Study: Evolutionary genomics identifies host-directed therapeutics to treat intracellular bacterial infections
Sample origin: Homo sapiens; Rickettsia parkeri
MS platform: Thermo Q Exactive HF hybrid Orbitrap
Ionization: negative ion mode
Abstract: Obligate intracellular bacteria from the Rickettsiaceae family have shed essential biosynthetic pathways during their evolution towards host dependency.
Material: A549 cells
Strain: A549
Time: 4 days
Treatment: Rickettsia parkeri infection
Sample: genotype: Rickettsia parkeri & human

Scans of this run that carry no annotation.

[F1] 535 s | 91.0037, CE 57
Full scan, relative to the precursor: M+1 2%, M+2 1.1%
50.7744;1000

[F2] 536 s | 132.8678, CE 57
132.8678;1000
115.0036;98
71.0140;46
72.9930;14
56.0833;5

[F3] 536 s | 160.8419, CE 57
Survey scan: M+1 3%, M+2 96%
160.8421;1000
102.7582;22
74.1880;21
95.4015;20
109.4401;20
70.9676;19
97.5836;18
110.0595;18
75.8045;18

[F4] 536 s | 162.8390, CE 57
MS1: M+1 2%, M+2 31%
162.8391;1000
118.9921;41
92.9958;30
68.9954;22

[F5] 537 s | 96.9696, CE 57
78.9591;1000
96.9696;129

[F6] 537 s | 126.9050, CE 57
126.9049;1000
80.7123;11
118.4393;10
69.2153;10
60.5167;10

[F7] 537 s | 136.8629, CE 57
136.8628;1000
92.9199;35
83.9941;22
93.0340;20
114.9267;15

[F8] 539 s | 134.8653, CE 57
134.8653;1000
75.0090;9

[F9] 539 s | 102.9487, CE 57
99.0144;1000
81.5474;887
63.1352;804
54.3622;767
69.5040;750
97.1598;738
75.5006;734

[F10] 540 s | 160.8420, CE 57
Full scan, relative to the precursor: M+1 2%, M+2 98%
160.8420;1000
122.1306;38
73.0293;36
78.5074;36
112.1951;35
101.5447;35
63.4715;35
76.1621;34
81.3584;32

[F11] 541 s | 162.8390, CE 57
162.8391;1000
118.9926;106
52.1095;71
69.6150;63
138.4650;62
75.1296;60
106.3006;59
72.4900;57

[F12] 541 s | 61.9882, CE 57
61.9883;1000
59.0416;5

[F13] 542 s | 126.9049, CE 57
126.9049;1000
79.9967;8

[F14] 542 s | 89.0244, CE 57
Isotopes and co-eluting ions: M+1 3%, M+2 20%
89.0244;1000
82.7424;100

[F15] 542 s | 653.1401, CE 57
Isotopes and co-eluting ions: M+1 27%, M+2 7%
78.9591;1000
346.0558;812
96.9697;162
306.0753;112
134.0472;99

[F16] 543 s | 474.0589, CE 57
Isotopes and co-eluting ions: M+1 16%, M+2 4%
78.9590;1000
166.9750;346

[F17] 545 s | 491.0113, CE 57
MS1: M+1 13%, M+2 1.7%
78.9590;1000
166.9749;183
323.0287;123
96.9697;53

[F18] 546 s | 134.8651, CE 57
134.8654;1000
130.1418;20
94.4312;18
63.0969;18
72.2924;17

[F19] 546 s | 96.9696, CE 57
78.9590;1000
96.9696;133

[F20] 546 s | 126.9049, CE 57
126.9049;1000
51.8123;10

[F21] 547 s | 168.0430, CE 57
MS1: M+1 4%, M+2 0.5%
78.9590;1000

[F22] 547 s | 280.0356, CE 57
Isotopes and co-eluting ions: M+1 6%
78.9591;1000
96.9696;1000

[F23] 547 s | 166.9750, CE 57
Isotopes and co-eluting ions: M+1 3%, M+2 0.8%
78.9590;1000

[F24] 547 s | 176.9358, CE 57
78.9590;1000
158.9253;157
176.9359;139

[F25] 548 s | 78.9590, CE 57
78.9590;1000
62.9640;8

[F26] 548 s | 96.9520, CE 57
78.9590;1000

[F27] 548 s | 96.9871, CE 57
78.9590;1000

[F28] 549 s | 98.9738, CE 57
80.9633;1000
78.9591;383
98.9739;172

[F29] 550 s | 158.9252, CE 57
78.9590;1000
158.9253;661

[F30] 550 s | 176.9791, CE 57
78.9590;1000
158.9254;175

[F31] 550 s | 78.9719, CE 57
62.9641;1000

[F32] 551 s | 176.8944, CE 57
78.9590;1000
158.9253;195

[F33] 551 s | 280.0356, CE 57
96.9696;1000
78.9590;856

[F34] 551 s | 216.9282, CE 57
78.9590;1000
96.9696;918
198.9175;98

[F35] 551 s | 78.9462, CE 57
62.9641;1000

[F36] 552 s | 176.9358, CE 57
78.9590;1000
158.9253;130
176.9358;95

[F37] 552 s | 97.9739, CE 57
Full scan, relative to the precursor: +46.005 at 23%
79.9633;1000
78.9590;626
97.9738;155
80.9632;99

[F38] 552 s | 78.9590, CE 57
78.9590;1000
62.9640;7

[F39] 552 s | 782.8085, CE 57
78.9590;1000
292.9234;708
96.9696;536
390.9002;281
194.9464;280
176.9360;241

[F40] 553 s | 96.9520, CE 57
78.9590;1000
